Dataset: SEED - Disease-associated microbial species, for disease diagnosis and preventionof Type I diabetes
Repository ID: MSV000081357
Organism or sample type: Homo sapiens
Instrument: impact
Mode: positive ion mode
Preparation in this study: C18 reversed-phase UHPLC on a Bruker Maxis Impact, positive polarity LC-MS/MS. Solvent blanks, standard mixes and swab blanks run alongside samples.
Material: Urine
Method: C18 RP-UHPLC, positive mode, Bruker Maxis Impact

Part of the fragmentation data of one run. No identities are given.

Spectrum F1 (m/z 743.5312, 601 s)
-----
{"mz": 741.8277, "i": 164}
{"mz": 741.4976, "i": 298}
{"mz": 737.4996, "i": 141}
{"mz": 726.1685, "i": 331}
{"mz": 725.8356, "i": 999}
{"mz": 725.4999, "i": 690}
{"mz": 525.3583, "i": 185}
{"mz": 438.2892, "i": 247}
{"mz": 409.2679, "i": 252}
{"mz": 380.2487, "i": 169}
-----

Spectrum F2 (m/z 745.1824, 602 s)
-----
{"mz": 745.1824, "i": 999}
{"mz": 726.5029, "i": 12}
{"mz": 726.1686, "i": 27}
{"mz": 725.8390, "i": 51}
{"mz": 725.5017, "i": 44}
{"mz": 525.3537, "i": 14}
{"mz": 496.3292, "i": 12}
{"mz": 409.2665, "i": 14}
{"mz": 389.2518, "i": 11}
{"mz": 117.0909, "i": 13}
-----

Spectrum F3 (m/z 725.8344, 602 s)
-----
{"mz": 725.8359, "i": 999}
{"mz": 679.4622, "i": 13}
{"mz": 496.8329, "i": 11}
{"mz": 467.3168, "i": 16}
{"mz": 447.2935, "i": 14}
{"mz": 438.2938, "i": 22}
{"mz": 389.2494, "i": 17}
{"mz": 380.2476, "i": 11}
{"mz": 273.1883, "i": 12}
{"mz": 226.9529, "i": 16}
-----

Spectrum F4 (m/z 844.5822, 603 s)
-----
{"mz": 844.5860, "i": 999}
{"mz": 842.9265, "i": 51}
{"mz": 842.5875, "i": 85}
{"mz": 842.2518, "i": 163}
{"mz": 841.9206, "i": 205}
{"mz": 841.6755, "i": 18}
{"mz": 841.5860, "i": 156}
{"mz": 822.9120, "i": 11}
{"mz": 803.5552, "i": 26}
{"mz": 803.2330, "i": 34}
-----

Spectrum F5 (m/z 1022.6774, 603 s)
-----
{"mz": 1022.6772, "i": 999}
{"mz": 987.6502, "i": 57}
{"mz": 227.2020, "i": 106}
{"mz": 226.9494, "i": 45}
-----

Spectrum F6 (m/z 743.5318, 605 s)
-----
{"mz": 741.8342, "i": 425}
{"mz": 737.5050, "i": 441}
{"mz": 725.8317, "i": 762}
{"mz": 725.5039, "i": 999}
{"mz": 525.3516, "i": 511}
{"mz": 467.8144, "i": 452}
{"mz": 467.3127, "i": 660}
{"mz": 438.2906, "i": 698}
{"mz": 380.2468, "i": 479}
{"mz": 226.9527, "i": 485}
-----

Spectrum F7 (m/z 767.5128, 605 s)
-----
{"mz": 765.5270, "i": 58}
{"mz": 746.5269, "i": 63}
{"mz": 746.1854, "i": 164}
{"mz": 745.8483, "i": 471}
{"mz": 745.5184, "i": 788}
{"mz": 745.1827, "i": 999}
{"mz": 744.8468, "i": 750}
{"mz": 430.9182, "i": 47}
{"mz": 362.9289, "i": 44}
{"mz": 226.9533, "i": 246}
-----

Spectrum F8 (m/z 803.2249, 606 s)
-----
{"mz": 803.2249, "i": 999}
{"mz": 745.1736, "i": 16}
{"mz": 737.5054, "i": 12}
{"mz": 583.4006, "i": 9}
{"mz": 554.3737, "i": 12}
{"mz": 525.3524, "i": 10}
{"mz": 467.3133, "i": 16}
{"mz": 447.2985, "i": 11}
{"mz": 438.2882, "i": 15}
{"mz": 226.9517, "i": 11}
-----

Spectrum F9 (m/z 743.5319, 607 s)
-----
{"mz": 726.1669, "i": 560}
{"mz": 725.8290, "i": 848}
{"mz": 725.5001, "i": 845}
{"mz": 525.3482, "i": 999}
{"mz": 496.3326, "i": 915}
{"mz": 467.3117, "i": 724}
{"mz": 447.2961, "i": 557}
{"mz": 438.2876, "i": 696}
{"mz": 409.2692, "i": 707}
{"mz": 380.2440, "i": 494}
-----

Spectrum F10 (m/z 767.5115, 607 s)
-----
{"mz": 746.5262, "i": 43}
{"mz": 746.1851, "i": 148}
{"mz": 745.8517, "i": 444}
{"mz": 745.5173, "i": 742}
{"mz": 745.1824, "i": 999}
{"mz": 744.8461, "i": 890}
{"mz": 362.9278, "i": 60}
{"mz": 226.9530, "i": 227}
{"mz": 158.9639, "i": 49}
{"mz": 90.9763, "i": 42}
-----

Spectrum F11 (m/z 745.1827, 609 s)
-----
{"mz": 745.1834, "i": 999}
{"mz": 737.5063, "i": 9}
{"mz": 725.8327, "i": 11}
{"mz": 725.5069, "i": 10}
{"mz": 496.8363, "i": 11}
{"mz": 496.3382, "i": 10}
{"mz": 467.3133, "i": 9}
{"mz": 438.2906, "i": 10}
{"mz": 409.2684, "i": 11}
{"mz": 380.2501, "i": 10}
-----

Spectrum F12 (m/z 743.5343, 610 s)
-----
{"mz": 737.5036, "i": 564}
{"mz": 725.5029, "i": 526}
{"mz": 621.4182, "i": 524}
{"mz": 554.3805, "i": 517}
{"mz": 525.3533, "i": 748}
{"mz": 496.3306, "i": 999}
{"mz": 467.3113, "i": 676}
{"mz": 438.2906, "i": 905}
{"mz": 409.2687, "i": 654}
{"mz": 380.2495, "i": 599}
-----

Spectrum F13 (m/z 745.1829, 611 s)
-----
{"mz": 745.1830, "i": 999}
{"mz": 737.5008, "i": 10}
{"mz": 679.4622, "i": 8}
{"mz": 554.3759, "i": 9}
{"mz": 525.3520, "i": 9}
{"mz": 496.3311, "i": 12}
{"mz": 467.3085, "i": 10}
{"mz": 447.2961, "i": 8}
{"mz": 438.2908, "i": 16}
{"mz": 409.2699, "i": 10}
-----

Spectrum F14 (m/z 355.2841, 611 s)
-----
{"mz": 355.2834, "i": 999}
{"mz": 216.9262, "i": 37}
{"mz": 158.9646, "i": 54}
{"mz": 90.9756, "i": 100}
-----

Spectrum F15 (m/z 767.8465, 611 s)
-----
{"mz": 766.1752, "i": 81}
{"mz": 764.5097, "i": 40}
{"mz": 746.5201, "i": 62}
{"mz": 746.1876, "i": 148}
{"mz": 745.8531, "i": 353}
{"mz": 745.5186, "i": 687}
{"mz": 745.1831, "i": 999}
{"mz": 744.8477, "i": 879}
{"mz": 362.9265, "i": 46}
{"mz": 226.9524, "i": 194}
-----

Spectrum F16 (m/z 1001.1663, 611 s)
-----
{"mz": 1001.1654, "i": 999}
{"mz": 998.6763, "i": 23}
{"mz": 966.1464, "i": 47}
{"mz": 965.6424, "i": 54}
{"mz": 283.2689, "i": 22}
{"mz": 227.2008, "i": 67}
{"mz": 226.9526, "i": 26}
-----

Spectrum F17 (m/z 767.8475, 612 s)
-----
{"mz": 766.1728, "i": 52}
{"mz": 764.5289, "i": 43}
{"mz": 746.5214, "i": 52}
{"mz": 746.1851, "i": 180}
{"mz": 745.8512, "i": 398}
{"mz": 745.5178, "i": 748}
{"mz": 745.1831, "i": 999}
{"mz": 744.8491, "i": 894}
{"mz": 362.9282, "i": 43}
{"mz": 226.9524, "i": 172}
-----

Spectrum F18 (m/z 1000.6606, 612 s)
-----
{"mz": 1000.6641, "i": 999}
{"mz": 998.6487, "i": 32}
{"mz": 966.6377, "i": 31}
{"mz": 965.6324, "i": 25}
{"mz": 283.2578, "i": 27}
{"mz": 255.2353, "i": 32}
{"mz": 227.1994, "i": 55}
{"mz": 226.9538, "i": 29}
-----

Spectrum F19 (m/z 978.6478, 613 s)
-----
{"mz": 978.6509, "i": 999}
{"mz": 944.6165, "i": 39}
{"mz": 944.1294, "i": 61}
{"mz": 803.2277, "i": 29}
{"mz": 430.9192, "i": 53}
{"mz": 362.9297, "i": 42}
{"mz": 255.2329, "i": 68}
{"mz": 228.2046, "i": 34}
{"mz": 227.2023, "i": 46}
{"mz": 226.9530, "i": 111}
-----

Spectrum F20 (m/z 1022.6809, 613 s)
-----
{"mz": 1022.6786, "i": 999}
{"mz": 1020.6782, "i": 28}
{"mz": 1018.6353, "i": 30}
{"mz": 988.6634, "i": 35}
{"mz": 987.6644, "i": 33}
{"mz": 283.2613, "i": 32}
{"mz": 255.2313, "i": 28}
{"mz": 227.2017, "i": 50}
-----

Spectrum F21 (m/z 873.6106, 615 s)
-----
{"mz": 873.6074, "i": 999}
{"mz": 803.2210, "i": 18}
{"mz": 692.6647, "i": 9}
{"mz": 563.3812, "i": 10}
{"mz": 447.2979, "i": 20}
{"mz": 362.9296, "i": 15}
{"mz": 265.9639, "i": 14}
{"mz": 226.9541, "i": 34}
{"mz": 157.1061, "i": 16}
{"mz": 117.0910, "i": 12}
-----

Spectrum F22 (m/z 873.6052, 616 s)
-----
{"mz": 873.6044, "i": 999}
{"mz": 871.8430, "i": 8}
{"mz": 870.5577, "i": 8}
{"mz": 853.5914, "i": 11}
{"mz": 803.2213, "i": 9}
{"mz": 802.8859, "i": 10}
{"mz": 679.4609, "i": 9}
{"mz": 505.3398, "i": 10}
{"mz": 438.2935, "i": 9}
{"mz": 226.9535, "i": 23}
-----

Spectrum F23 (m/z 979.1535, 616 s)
-----
{"mz": 979.1519, "i": 999}
{"mz": 944.6458, "i": 23}
{"mz": 944.1218, "i": 48}
{"mz": 943.6317, "i": 51}
{"mz": 430.9150, "i": 21}
{"mz": 283.2653, "i": 28}
{"mz": 227.2033, "i": 42}
{"mz": 226.9492, "i": 34}
-----

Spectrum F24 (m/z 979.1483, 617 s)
-----
{"mz": 979.1486, "i": 999}
{"mz": 976.6421, "i": 26}
{"mz": 944.6512, "i": 27}
{"mz": 944.1336, "i": 49}
{"mz": 943.6207, "i": 73}
{"mz": 430.9182, "i": 24}
{"mz": 283.2663, "i": 35}
{"mz": 255.2327, "i": 23}
{"mz": 227.2032, "i": 56}
{"mz": 226.9512, "i": 46}
-----

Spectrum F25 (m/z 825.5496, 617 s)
-----
{"mz": 823.5838, "i": 152}
{"mz": 823.2409, "i": 458}
{"mz": 822.9051, "i": 683}
{"mz": 822.5730, "i": 999}
{"mz": 822.2365, "i": 923}
{"mz": 821.9012, "i": 153}
{"mz": 803.8911, "i": 237}
{"mz": 803.5599, "i": 381}
{"mz": 803.2256, "i": 713}
{"mz": 802.8881, "i": 483}
-----

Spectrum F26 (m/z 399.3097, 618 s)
-----
{"mz": 399.3092, "i": 999}
{"mz": 397.3311, "i": 37}
{"mz": 129.9884, "i": 67}
{"mz": 90.9763, "i": 26}
-----

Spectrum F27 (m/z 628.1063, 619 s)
-----
{"mz": 628.1006, "i": 999}
{"mz": 626.4164, "i": 76}
{"mz": 625.4387, "i": 102}
{"mz": 608.4150, "i": 70}
{"mz": 226.9522, "i": 502}
{"mz": 218.9210, "i": 83}
{"mz": 216.9254, "i": 179}
{"mz": 158.9636, "i": 203}
{"mz": 90.9770, "i": 96}
{"mz": 80.9467, "i": 50}
-----

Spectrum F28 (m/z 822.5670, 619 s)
-----
{"mz": 822.5732, "i": 999}
{"mz": 819.8784, "i": 47}
{"mz": 819.5412, "i": 41}
{"mz": 804.2255, "i": 80}
{"mz": 803.8940, "i": 180}
{"mz": 803.5602, "i": 323}
{"mz": 803.2278, "i": 562}
{"mz": 802.8933, "i": 410}
{"mz": 467.3131, "i": 38}
{"mz": 226.9524, "i": 78}
-----

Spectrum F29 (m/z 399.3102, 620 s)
-----
{"mz": 399.3105, "i": 999}
{"mz": 397.2959, "i": 29}
{"mz": 379.3107, "i": 42}
{"mz": 129.9884, "i": 90}
-----

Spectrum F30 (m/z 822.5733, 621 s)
-----
{"mz": 822.5730, "i": 999}
{"mz": 820.2168, "i": 35}
{"mz": 819.5452, "i": 39}
{"mz": 804.2272, "i": 70}
{"mz": 803.8923, "i": 131}
{"mz": 803.5629, "i": 272}
{"mz": 803.2244, "i": 457}
{"mz": 802.8909, "i": 386}
{"mz": 467.3159, "i": 42}
{"mz": 226.9521, "i": 76}
-----

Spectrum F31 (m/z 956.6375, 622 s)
-----
{"mz": 956.6389, "i": 999}
{"mz": 955.1180, "i": 16}
{"mz": 954.3137, "i": 17}
{"mz": 922.6238, "i": 20}
{"mz": 922.1291, "i": 51}
{"mz": 921.6219, "i": 50}
{"mz": 255.2336, "i": 25}
{"mz": 227.1996, "i": 25}
{"mz": 226.9533, "i": 37}
-----

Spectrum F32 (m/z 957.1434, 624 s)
-----
{"mz": 957.1401, "i": 999}
{"mz": 922.6206, "i": 22}
{"mz": 922.1193, "i": 84}
{"mz": 921.6180, "i": 48}
{"mz": 283.2683, "i": 25}
{"mz": 255.2315, "i": 19}
{"mz": 227.2025, "i": 36}
{"mz": 226.9496, "i": 32}
-----

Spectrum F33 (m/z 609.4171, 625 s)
-----
{"mz": 609.4175, "i": 999}
{"mz": 607.9144, "i": 234}
{"mz": 607.5303, "i": 704}
{"mz": 337.1035, "i": 73}
{"mz": 283.2623, "i": 51}
{"mz": 265.9665, "i": 48}
{"mz": 226.9534, "i": 105}
{"mz": 158.9671, "i": 101}
{"mz": 134.9999, "i": 44}
{"mz": 129.9886, "i": 51}
-----

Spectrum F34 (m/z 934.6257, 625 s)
-----
{"mz": 934.6259, "i": 999}
{"mz": 932.1629, "i": 102}
{"mz": 931.6595, "i": 110}
{"mz": 931.1618, "i": 303}
{"mz": 930.6619, "i": 179}
{"mz": 903.1303, "i": 94}
{"mz": 902.6252, "i": 72}
{"mz": 900.1130, "i": 55}
{"mz": 899.6110, "i": 43}
{"mz": 226.9513, "i": 87}
-----

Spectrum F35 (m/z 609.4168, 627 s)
-----
{"mz": 609.4166, "i": 999}
{"mz": 607.5309, "i": 311}
{"mz": 337.1117, "i": 18}
{"mz": 265.9642, "i": 27}
{"mz": 226.9532, "i": 48}
{"mz": 200.9572, "i": 19}
{"mz": 158.9645, "i": 42}
{"mz": 135.0034, "i": 14}
{"mz": 129.9880, "i": 31}
{"mz": 90.9785, "i": 16}
-----

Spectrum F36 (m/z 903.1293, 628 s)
-----
{"mz": 903.1304, "i": 999}
{"mz": 901.6137, "i": 119}
{"mz": 901.1100, "i": 62}
{"mz": 900.6047, "i": 139}
{"mz": 900.1078, "i": 221}
{"mz": 899.6036, "i": 215}
{"mz": 880.6170, "i": 40}
{"mz": 880.2705, "i": 39}
{"mz": 430.9166, "i": 40}
{"mz": 226.9528, "i": 75}
-----

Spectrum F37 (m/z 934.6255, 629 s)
-----
{"mz": 934.6252, "i": 999}
{"mz": 932.1626, "i": 82}
{"mz": 931.6625, "i": 115}
{"mz": 931.1626, "i": 193}
{"mz": 930.6580, "i": 132}
{"mz": 903.6357, "i": 91}
{"mz": 903.1293, "i": 203}
{"mz": 902.6317, "i": 175}
{"mz": 227.2009, "i": 73}
{"mz": 226.9546, "i": 37}
-----

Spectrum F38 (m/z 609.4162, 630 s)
-----
{"mz": 609.4154, "i": 999}
{"mz": 607.9148, "i": 43}
{"mz": 607.5299, "i": 159}
{"mz": 389.2447, "i": 11}
{"mz": 283.2668, "i": 12}
{"mz": 270.9801, "i": 9}
{"mz": 226.9522, "i": 21}
{"mz": 158.9645, "i": 23}
{"mz": 129.9870, "i": 17}
{"mz": 90.9758, "i": 12}
-----

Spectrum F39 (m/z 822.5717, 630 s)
-----
{"mz": 822.5726, "i": 999}
{"mz": 820.2095, "i": 40}
{"mz": 819.8793, "i": 42}
{"mz": 819.5487, "i": 30}
{"mz": 803.8949, "i": 40}
{"mz": 803.5598, "i": 95}
{"mz": 803.2274, "i": 110}
{"mz": 802.8942, "i": 110}
{"mz": 525.3554, "i": 23}
{"mz": 226.9540, "i": 30}
-----

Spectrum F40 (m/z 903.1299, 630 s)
-----
{"mz": 903.1296, "i": 999}
{"mz": 901.6084, "i": 50}
{"mz": 901.1122, "i": 33}
{"mz": 900.6081, "i": 102}
{"mz": 900.1051, "i": 126}
{"mz": 899.9622, "i": 29}
{"mz": 899.6012, "i": 158}
{"mz": 880.9432, "i": 30}
{"mz": 880.6183, "i": 32}
{"mz": 226.9531, "i": 60}
-----

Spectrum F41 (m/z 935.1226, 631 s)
-----
{"mz": 935.1272, "i": 999}
{"mz": 932.1658, "i": 56}
{"mz": 931.6644, "i": 89}
{"mz": 931.1591, "i": 90}
{"mz": 904.1294, "i": 45}
{"mz": 903.6309, "i": 117}
{"mz": 903.1346, "i": 155}
{"mz": 902.6259, "i": 196}
{"mz": 900.1053, "i": 40}
{"mz": 899.6097, "i": 46}
-----

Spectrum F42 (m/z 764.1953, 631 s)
-----
{"mz": 764.1957, "i": 525}
{"mz": 746.1866, "i": 139}
{"mz": 745.8494, "i": 352}
{"mz": 745.5156, "i": 613}
{"mz": 745.1840, "i": 999}
{"mz": 744.8476, "i": 955}
{"mz": 352.9009, "i": 33}
{"mz": 226.9529, "i": 112}
{"mz": 218.9222, "i": 35}
{"mz": 216.9239, "i": 60}
-----

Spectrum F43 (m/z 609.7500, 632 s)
-----
{"mz": 609.7505, "i": 999}
{"mz": 608.1639, "i": 32}
{"mz": 607.9153, "i": 32}
{"mz": 607.5294, "i": 112}
{"mz": 607.4462, "i": 9}
{"mz": 447.2930, "i": 10}
{"mz": 283.2615, "i": 13}
{"mz": 226.9550, "i": 21}
{"mz": 216.9212, "i": 9}
{"mz": 158.9639, "i": 16}
-----

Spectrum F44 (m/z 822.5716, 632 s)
-----
{"mz": 822.5737, "i": 999}
{"mz": 820.1985, "i": 17}
{"mz": 819.8841, "i": 37}
{"mz": 819.5507, "i": 32}
{"mz": 803.8937, "i": 38}
{"mz": 803.5562, "i": 51}
{"mz": 803.2263, "i": 94}
{"mz": 802.8868, "i": 78}
{"mz": 496.3342, "i": 22}
{"mz": 226.9496, "i": 23}
-----

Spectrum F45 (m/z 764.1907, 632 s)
-----
{"mz": 764.1948, "i": 588}
{"mz": 762.5049, "i": 37}
{"mz": 746.5184, "i": 43}
{"mz": 746.1862, "i": 102}
{"mz": 745.8513, "i": 265}
{"mz": 745.5179, "i": 612}
{"mz": 745.1823, "i": 999}
{"mz": 744.8468, "i": 872}
{"mz": 226.9531, "i": 137}
{"mz": 216.9233, "i": 69}
-----

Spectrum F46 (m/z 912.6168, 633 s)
-----
{"mz": 912.6113, "i": 999}
{"mz": 878.5923, "i": 19}
{"mz": 878.0889, "i": 63}
{"mz": 877.5917, "i": 50}
{"mz": 745.5148, "i": 21}
{"mz": 745.1879, "i": 17}
{"mz": 255.2334, "i": 54}
{"mz": 227.2015, "i": 27}
{"mz": 226.9526, "i": 47}
{"mz": 158.9656, "i": 30}
-----

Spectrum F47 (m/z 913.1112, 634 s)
-----
{"mz": 913.1146, "i": 999}
{"mz": 911.1061, "i": 22}
{"mz": 910.6028, "i": 18}
{"mz": 878.0969, "i": 34}
{"mz": 877.5929, "i": 42}
{"mz": 745.5331, "i": 17}
{"mz": 255.2374, "i": 19}
{"mz": 227.2012, "i": 36}
{"mz": 226.9549, "i": 33}
{"mz": 216.9238, "i": 20}
-----

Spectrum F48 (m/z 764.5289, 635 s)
-----
{"mz": 764.5291, "i": 999}
{"mz": 761.5164, "i": 42}
{"mz": 746.5221, "i": 32}
{"mz": 746.1873, "i": 93}
{"mz": 745.8499, "i": 170}
{"mz": 745.5168, "i": 380}
{"mz": 745.1819, "i": 679}
{"mz": 744.8477, "i": 551}
{"mz": 226.9527, "i": 104}
{"mz": 216.9232, "i": 32}
-----

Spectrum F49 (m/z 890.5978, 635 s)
-----
{"mz": 890.5978, "i": 999}
{"mz": 888.1179, "i": 68}
{"mz": 887.5996, "i": 58}
{"mz": 856.0770, "i": 72}
{"mz": 855.5817, "i": 96}
{"mz": 822.5641, "i": 43}
{"mz": 255.2307, "i": 34}
{"mz": 227.2012, "i": 37}
{"mz": 226.9520, "i": 93}
{"mz": 158.9634, "i": 40}
-----

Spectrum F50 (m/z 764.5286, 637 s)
-----
{"mz": 764.5310, "i": 999}
{"mz": 761.5125, "i": 29}
{"mz": 761.1750, "i": 30}
{"mz": 746.1813, "i": 42}
{"mz": 745.8537, "i": 86}
{"mz": 745.5165, "i": 234}
{"mz": 745.1832, "i": 377}
{"mz": 744.8499, "i": 355}
{"mz": 226.9527, "i": 59}
{"mz": 216.9230, "i": 25}
-----

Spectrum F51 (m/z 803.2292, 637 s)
-----
{"mz": 803.2288, "i": 999}
{"mz": 800.8779, "i": 26}
{"mz": 800.5579, "i": 52}
{"mz": 800.2059, "i": 43}
{"mz": 799.8776, "i": 46}
{"mz": 799.5367, "i": 43}
{"mz": 745.5093, "i": 40}
{"mz": 745.1842, "i": 51}
{"mz": 744.8492, "i": 39}
{"mz": 226.9527, "i": 66}
-----

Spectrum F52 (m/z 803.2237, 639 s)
-----
{"mz": 803.2257, "i": 999}
{"mz": 800.5484, "i": 44}
{"mz": 799.8722, "i": 58}
{"mz": 799.5381, "i": 41}
{"mz": 745.5184, "i": 32}
{"mz": 745.1857, "i": 37}
{"mz": 744.8472, "i": 44}
{"mz": 362.9307, "i": 33}
{"mz": 265.9639, "i": 30}
{"mz": 226.9543, "i": 106}
-----

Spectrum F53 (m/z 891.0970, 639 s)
-----
{"mz": 891.1006, "i": 999}
{"mz": 888.5850, "i": 24}
{"mz": 856.0773, "i": 34}
{"mz": 855.5715, "i": 24}
{"mz": 822.9157, "i": 22}
{"mz": 822.5778, "i": 29}
{"mz": 352.8993, "i": 21}
{"mz": 294.9387, "i": 25}
{"mz": 226.9551, "i": 70}
{"mz": 216.9266, "i": 29}
-----

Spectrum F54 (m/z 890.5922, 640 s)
-----
{"mz": 890.5989, "i": 999}
{"mz": 856.0749, "i": 41}
{"mz": 822.9139, "i": 39}
{"mz": 822.5752, "i": 45}
{"mz": 822.2306, "i": 23}
{"mz": 420.8876, "i": 21}
{"mz": 227.1995, "i": 42}
{"mz": 226.9532, "i": 71}
{"mz": 216.9242, "i": 20}
{"mz": 158.9657, "i": 39}
-----

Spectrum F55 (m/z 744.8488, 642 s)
-----
{"mz": 744.8484, "i": 999}
{"mz": 741.8380, "i": 10}
{"mz": 721.8264, "i": 10}
{"mz": 554.8788, "i": 11}
{"mz": 496.3248, "i": 12}
{"mz": 467.3027, "i": 11}
{"mz": 438.2904, "i": 13}
{"mz": 409.2681, "i": 10}
{"mz": 265.9638, "i": 15}
{"mz": 226.9496, "i": 24}
-----

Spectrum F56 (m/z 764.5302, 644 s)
-----
{"mz": 764.5303, "i": 999}
{"mz": 761.1888, "i": 19}
{"mz": 745.8486, "i": 19}
{"mz": 745.5176, "i": 48}
{"mz": 745.1815, "i": 84}
{"mz": 744.8479, "i": 65}
{"mz": 525.3577, "i": 10}
{"mz": 496.3307, "i": 15}
{"mz": 467.3152, "i": 12}
{"mz": 226.9527, "i": 24}
-----

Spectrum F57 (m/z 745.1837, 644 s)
-----
{"mz": 745.1829, "i": 999}
{"mz": 709.3853, "i": 12}
{"mz": 525.8599, "i": 9}
{"mz": 467.8110, "i": 9}
{"mz": 467.3126, "i": 10}
{"mz": 438.2863, "i": 11}
{"mz": 409.2690, "i": 9}
{"mz": 380.2544, "i": 9}
{"mz": 265.9630, "i": 18}
{"mz": 226.9520, "i": 26}
-----

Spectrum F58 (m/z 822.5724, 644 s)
-----
{"mz": 822.5732, "i": 999}
{"mz": 803.2229, "i": 15}
{"mz": 802.8913, "i": 16}
{"mz": 764.5347, "i": 10}
{"mz": 688.6185, "i": 11}
{"mz": 525.3557, "i": 10}
{"mz": 496.3329, "i": 11}
{"mz": 467.3094, "i": 10}
{"mz": 438.2870, "i": 10}
{"mz": 409.2704, "i": 14}
-----

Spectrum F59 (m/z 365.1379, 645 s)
-----
{"mz": 365.1385, "i": 999}
{"mz": 363.2210, "i": 45}
{"mz": 243.0984, "i": 31}
{"mz": 226.9530, "i": 168}
{"mz": 158.9646, "i": 412}
{"mz": 105.0349, "i": 74}
{"mz": 90.9766, "i": 752}
-----

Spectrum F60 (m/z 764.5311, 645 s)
-----
{"mz": 764.5305, "i": 999}
{"mz": 761.1805, "i": 10}
{"mz": 745.8492, "i": 10}
{"mz": 745.5200, "i": 28}
{"mz": 745.1819, "i": 57}
{"mz": 744.8521, "i": 33}
{"mz": 496.3341, "i": 11}
{"mz": 467.3114, "i": 13}
{"mz": 447.3015, "i": 9}
{"mz": 226.9525, "i": 28}
-----
